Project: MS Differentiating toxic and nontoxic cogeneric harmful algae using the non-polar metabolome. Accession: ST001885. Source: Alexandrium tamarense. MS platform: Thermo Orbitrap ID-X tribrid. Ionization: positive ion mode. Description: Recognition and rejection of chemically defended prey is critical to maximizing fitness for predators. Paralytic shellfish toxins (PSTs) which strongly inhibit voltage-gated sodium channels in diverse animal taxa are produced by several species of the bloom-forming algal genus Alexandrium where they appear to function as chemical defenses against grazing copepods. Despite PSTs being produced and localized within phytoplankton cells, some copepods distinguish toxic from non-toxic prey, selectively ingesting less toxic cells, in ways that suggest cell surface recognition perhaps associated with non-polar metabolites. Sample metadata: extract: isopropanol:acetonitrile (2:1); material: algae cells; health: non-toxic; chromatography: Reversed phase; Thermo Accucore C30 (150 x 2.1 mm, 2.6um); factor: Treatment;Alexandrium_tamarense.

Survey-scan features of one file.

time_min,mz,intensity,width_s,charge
8.95,1176.922,7.5e5,8,-
8.95,1316.127,4.9e5,4,1
8.96,1125.903,8.8e5,7,-
8.96,1122.955,8.1e5,8,-
8.96,1191.026,4.8e5,8,1
8.96,978.864,3.8e5,4,1
8.97,1198.994,9.4e5,5,1
8.97,1249.011,7.4e5,4,1
8.97,226.951,4.5e5,13,-
8.98,1175.919,8.9e5,7,-
8.99,1241.042,4.8e5,8,1
9.00,1020.917,4.1e5,5,1
9.01,393.298,4.3e5,24,1
9.02,1156.927,1.8e6,4,1
9.02,838.786,7.0e5,14,1
9.02,414.270,5.2e5,29,-
9.03,742.650,4.6e5,5,1
9.05,1197.983,9.5e5,12,-
9.08,978.848,3.2e6,4,1
9.08,1028.864,7.9e5,4,1
9.08,983.804,5.5e5,5,1
9.10,907.773,2.1e6,5,1
9.10,1022.911,1.6e6,4,1
9.10,972.895,1.6e6,5,1
9.10,986.911,1.2e6,4,1
9.10,1072.948,7.4e5,8,1
9.10,864.802,5.8e5,11,1
9.11,957.788,2.7e6,4,1
9.11,1036.927,1.1e6,4,1
9.12,1196.979,9.7e5,16,-
9.12,1096.948,8.9e5,8,-
9.14,1046.932,6.9e5,4,1
9.14,1243.057,4.4e5,7,1
9.14,782.760,2.3e6,4,1
9.14,1172.979,1.8e6,9,1
9.14,787.715,7.5e5,4,1
9.14,1097.951,6.9e5,9,-
9.14,1177.934,5.7e5,8,1
9.14,852.838,5.0e5,4,1
9.14,1070.932,4.1e5,7,1
9.14,866.854,3.8e5,4,1
9.15,1103.919,1.0e6,5,1
9.16,1098.963,2.7e6,5,1
9.16,1169.042,7.3e5,5,1
9.16,226.951,4.5e5,4,-
9.17,1004.864,1.6e6,5,1
9.17,1183.057,5.3e5,6,1
9.18,1153.935,1.3e6,5,1
9.18,1219.058,6.5e5,6,1
9.18,1233.073,6.4e5,5,1
9.19,834.791,6.8e5,5,1
9.20,226.951,3.9e5,8,-
9.21,1054.880,6.8e5,4,1
9.24,1495.298,2.2e6,4,1
9.24,1500.253,7.9e5,3,1
9.24,761.621,6.3e5,4,1
9.25,1222.995,1.3e6,11,1
9.27,905.836,6.8e5,3,1
9.27,1201.010,6.3e5,7,1
9.27,1405.251,5.5e5,3,1
9.28,928.833,1.6e6,4,1
9.29,962.911,3.7e6,4,1
9.29,1124.979,1.3e6,4,-
9.29,1174.995,1.3e6,11,1
9.29,910.822,8.5e5,4,1
9.29,906.849,5.2e5,4,1
9.29,1315.203,4.1e5,3,1
9.29,1126.986,4.1e5,6,-
9.29,778.765,4.0e5,4,1
9.29,1263.172,3.9e5,3,1
9.30,1030.880,2.9e6,4,1
9.30,1080.896,1.0e6,4,1
9.30,936.896,6.8e5,4,1
9.30,666.619,4.3e5,3,1
9.31,922.880,9.2e5,4,1
9.31,857.757,7.2e5,4,1
9.32,1073.951,4.6e5,5,-
9.33,1006.895,1.6e6,4,1
9.33,1355.234,4.5e5,3,1
9.33,1079.919,4.1e5,4,1
9.34,794.681,3.1e6,4,1
9.34,1048.948,2.9e6,4,1
9.34,1053.903,1.0e6,3,1
9.34,1119.026,6.0e5,4,1
9.34,1076.971,5.0e5,8,1
9.35,1395.266,7.8e5,3,1
9.35,974.911,7.6e5,4,1
9.35,706.650,7.2e5,4,1
9.35,909.788,6.9e5,4,1
9.35,1133.042,6.2e5,4,1
9.35,988.927,5.4e5,4,1
9.36,1127.919,5.0e5,21,1
9.36,472.436,4.7e5,158,-
9.37,1122.964,2.4e6,8,1
9.37,1184.958,8.4e5,4,1
9.38,1193.042,4.1e5,7,-
9.38,1100.979,3.5e6,5,1
9.38,1105.935,8.3e5,4,1
9.38,1171.058,7.0e5,4,1
9.39,1185.073,5.8e5,5,1
9.39,1155.950,4.4e5,6,1
9.39,1129.934,3.8e5,4,-
9.40,1150.995,2.3e6,8,1
9.40,1195.056,4.0e5,6,1
9.41,1124.979,2.7e6,5,1
9.41,1072.948,1.9e6,4,1
9.41,1131.950,7.9e5,4,1
9.41,866.817,6.9e5,7,1
9.41,892.833,5.7e5,7,1
9.41,1143.026,4.3e5,3,1
9.41,1077.904,3.8e5,3,1
9.42,1181.966,1.2e6,4,1
9.42,1203.026,1.0e6,4,1
9.42,1006.880,9.4e5,4,1
9.42,1261.105,7.9e5,4,1
9.42,1197.073,6.8e5,4,1
9.42,1211.088,5.6e5,4,1
9.42,1064.958,5.0e5,4,1
9.42,1130.938,4.2e5,4,-
9.43,1000.927,1.3e6,3,1
9.43,954.849,1.2e6,3,1
9.43,836.807,1.1e6,3,1
9.43,1014.943,1.0e6,3,1
9.43,935.804,9.1e5,3,1
9.43,1247.089,8.6e5,4,1
9.43,1050.943,7.2e5,3,1
9.43,985.820,6.5e5,3,1
9.43,890.854,3.9e5,3,1
9.44,880.869,9.0e5,3,1
9.44,815.747,8.3e5,3,1
9.44,894.885,7.7e5,4,1
9.44,1303.058,7.4e5,4,1
9.44,1253.042,6.3e5,4,1
9.44,864.838,5.8e5,3,1
9.44,464.373,5.3e5,162,-
9.45,1032.896,2.2e6,3,1
9.48,1098.964,6.4e5,8,-
9.49,956.864,2.2e6,3,1
9.49,1050.964,3.9e5,4,1
9.50,976.927,1.4e6,4,1
9.50,1187.088,5.2e5,4,1
9.50,938.854,3.7e5,4,1
9.50,806.796,2.0e6,4,1
9.50,990.943,1.3e6,3,1
9.50,1081.935,1.2e6,3,1
9.50,1147.057,1.1e6,4,1
9.50,911.804,1.0e6,3,1
9.50,1161.073,8.4e5,4,1
9.50,1173.073,7.0e5,3,1
9.50,1107.950,6.5e5,4,1
9.50,1022.932,4.2e5,3,1
9.51,950.911,5.8e5,4,1
9.52,371.316,1.3e6,210,-
9.52,964.927,6.5e5,4,1
9.53,1129.010,3.0e6,4,1
9.53,1319.234,1.3e6,2,1
9.53,1359.266,7.1e5,2,1
9.53,1199.089,4.5e5,4,1
9.53,1133.966,4.2e5,4,1
9.53,1213.104,3.9e5,4,1
9.54,1179.026,1.8e6,3,1
9.54,770.681,1.3e6,3,1
9.54,1002.943,4.3e5,4,1
9.55,1293.219,1.5e6,3,1
9.55,836.728,1.5e6,4,1
9.55,458.420,8.6e5,191,-
9.55,369.352,7.5e5,4,1
9.55,1333.250,4.3e5,3,1
9.56,1100.979,2.8e6,3,1
9.56,1150.995,1.7e6,4,-
9.56,1153.002,6.1e5,4,1
9.56,1185.073,3.8e5,4,1
9.57,1267.203,1.2e6,3,1
9.57,1171.058,6.2e5,4,1
9.57,1892.791,5.0e5,2,1
9.58,1034.911,2.3e6,3,1
9.58,920.864,9.1e5,6,1
9.58,894.849,8.5e5,6,1
9.58,338.342,7.3e5,154,-
9.59,1078.974,1.4e6,3,1
9.59,1028.958,1.4e6,4,1
9.59,1042.974,1.2e6,3,1
9.59,1092.989,1.2e6,3,1
9.59,1013.851,1.1e6,3,1
9.59,963.835,7.6e5,4,1
9.61,838.822,6.7e5,4,1
9.61,946.880,4.4e5,6,1
9.62,1078.994,4.1e5,3,1
9.62,1201.104,4.7e5,4,1
9.62,1135.981,4.1e5,4,1
9.63,1105.010,3.0e6,4,1
9.63,1131.026,2.7e6,3,1
9.63,1175.089,7.5e5,3,1
9.63,1109.966,5.5e5,3,1
9.63,1189.104,5.5e5,4,1
9.63,1215.120,4.2e5,3,1
9.63,1076.979,4.1e5,3,1
9.66,1004.958,1.1e6,4,1
9.66,1018.974,7.2e5,4,1
9.66,978.942,6.1e5,4,1
9.66,939.835,5.7e5,4,1
9.66,992.958,5.3e5,5,1
9.68,1030.974,5.7e5,4,1
9.68,1241.021,5.1e5,3,1
9.69,1044.989,5.1e5,4,1
9.69,1129.010,4.0e5,3,1
9.71,922.880,1.0e6,6,1
9.73,948.895,8.9e5,5,1
9.74,1088.958,4.2e5,3,1
9.74,892.812,4.1e5,3,1
9.75,1133.042,7.6e5,5,1
9.80,1032.989,1.2e6,4,1
9.80,279.159,1.2e6,151,-
9.80,1047.005,8.4e5,4,1
9.80,967.866,5.6e5,4,1
9.81,936.896,1.5e6,5,1
9.84,448.327,5.6e5,168,-
9.85,950.911,6.9e5,6,1
9.86,894.827,4.3e5,3,1
9.86,976.927,4.1e5,6,1
9.96,964.927,4.1e5,6,1
10.02,922.859,4.2e5,4,1
10.28,493.408,1.7e6,156,-
10.55,473.431,3.8e5,132,-
11.56,301.141,1.5e6,106,-
11.67,413.266,3.4e6,104,1
11.68,393.297,5.1e5,97,-
11.74,750.559,8.0e5,3,1
11.74,850.786,7.6e5,3,1
11.75,800.604,1.8e6,3,1
11.75,922.786,1.4e6,3,1
11.75,822.755,1.2e6,3,1
11.75,848.770,1.2e6,3,1
11.75,814.619,1.2e6,3,1
11.75,876.802,1.1e6,3,1
11.75,702.864,1.1e6,7,1
11.75,894.755,9.3e5,3,1
11.75,868.739,9.0e5,3,1
11.75,896.770,9.0e5,3,1
11.75,968.770,8.7e5,3,1
11.75,764.574,7.2e5,3,-
11.75,918.755,6.9e5,3,1
11.75,974.813,5.8e5,6,1
11.75,818.724,4.9e5,3,1
11.75,794.724,4.7e5,3,1
11.75,886.692,4.6e5,3,1
11.75,1042.801,4.5e5,7,1
11.75,846.755,4.2e5,3,1
11.75,840.708,4.0e5,3,1
11.75,940.739,4.0e5,3,1
11.75,890.723,4.0e5,3,1
11.75,634.876,1.0e6,7,1
11.75,838.838,8.7e5,7,1
11.75,906.826,6.4e5,7,-
11.75,772.572,5.2e5,3,1
11.75,158.964,4.6e5,6,-
11.76,226.951,2.1e6,7,1
11.76,362.926,9.1e5,7,1
11.77,430.914,1.6e6,8,1
11.77,498.901,1.4e6,7,1
11.77,566.889,1.2e6,7,-
11.77,770.851,1.0e6,7,-
11.77,1110.788,4.1e5,6,1
11.86,800.604,2.8e6,6,1
11.86,772.573,1.2e6,2,1
11.86,814.619,8.9e5,6,1
11.86,872.604,5.2e5,6,1
11.87,490.374,4.4e5,6,1
